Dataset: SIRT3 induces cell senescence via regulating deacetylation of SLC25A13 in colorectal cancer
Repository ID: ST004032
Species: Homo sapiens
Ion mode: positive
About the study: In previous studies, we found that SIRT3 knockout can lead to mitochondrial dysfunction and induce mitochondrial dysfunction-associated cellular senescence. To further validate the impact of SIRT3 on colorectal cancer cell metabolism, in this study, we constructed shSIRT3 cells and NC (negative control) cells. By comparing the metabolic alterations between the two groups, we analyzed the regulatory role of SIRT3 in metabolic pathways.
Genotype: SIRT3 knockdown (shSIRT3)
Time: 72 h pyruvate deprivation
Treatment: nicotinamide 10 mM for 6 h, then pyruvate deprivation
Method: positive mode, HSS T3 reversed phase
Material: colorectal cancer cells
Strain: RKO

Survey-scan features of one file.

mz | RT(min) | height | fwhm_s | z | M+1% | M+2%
296.0916 | 8.32 | 1.7e6 | 5 | - | - | -
155.1536 | 8.32 | 1.5e6 | 4 | - | - | -
275.0471 | 8.32 | 1.5e6 | 5 | - | - | -
320.1225 | 8.32 | 1.2e6 | 4 | - | - | -
245.1848 | 8.32 | 1.2e6 | 9 | - | - | -
292.1011 | 8.32 | 1.1e6 | 6 | - | - | -
236.1269 | 8.32 | 1.1e6 | 4 | - | - | -
327.1997 | 8.32 | 8.9e5 | 4 | - | - | -
346.1955 | 8.32 | 7.8e5 | 5 | - | - | -
309.1429 | 8.32 | 7.7e5 | 6 | - | - | -
349.1815 | 8.32 | 6.0e5 | 4 | - | - | -
111.0439 | 8.32 | 5.6e5 | 50 | - | - | -
327.1299 | 8.32 | 5.0e5 | 5 | - | - | -
774.4196 | 8.32 | 4.2e5 | 5 | - | - | -
936.4711 | 8.32 | 3.8e5 | 3 | - | - | -
454.1532 | 8.32 | 3.7e5 | 4 | - | - | -
459.1270 | 8.34 | 3.9e6 | 4 | 1 | 18 | -
389.1231 | 8.34 | 2.5e6 | 5 | 2 | 34 | -
332.8699 | 8.34 | 2.1e6 | 5 | 3 | 46 | -
691.3235 | 8.34 | 6.3e5 | 5 | 2 | 82 | -
233.0579 | 8.34 | 5.8e5 | 5 | - | - | -
498.8015 | 8.34 | 5.6e5 | 5 | - | - | -
464.1675 | 8.34 | 5.0e5 | 6 | - | - | -
327.0851 | 8.34 | 3.8e5 | 4 | - | - | -
130.1586 | 8.36 | 1.6e6 | 4 | - | - | -
272.1842 | 8.36 | 1.3e6 | 4 | - | - | -
344.1799 | 8.36 | 7.9e5 | 5 | - | - | -
143.1061 | 8.36 | 3.7e5 | 11 | - | - | -
278.1009 | 8.37 | 1.2e6 | 4 | - | - | -
388.2520 | 8.37 | 9.7e5 | 4 | - | - | -
142.0493 | 8.37 | 7.4e5 | 5 | - | - | -
360.2362 | 8.37 | 4.7e5 | 4 | - | - | -
279.1359 | 8.39 | 2.9e6 | 5 | - | - | -
149.0737 | 8.39 | 2.7e6 | 4 | - | - | -
194.0473 | 8.39 | 1.3e6 | 4 | - | - | -
261.1254 | 8.39 | 1.3e6 | 4 | - | - | -
301.1177 | 8.39 | 1.3e6 | 4 | - | - | -
169.0753 | 8.39 | 9.0e5 | 5 | - | - | -
224.0906 | 8.39 | 7.0e5 | 5 | - | - | -
374.2267 | 8.39 | 5.9e5 | 5 | - | - | -
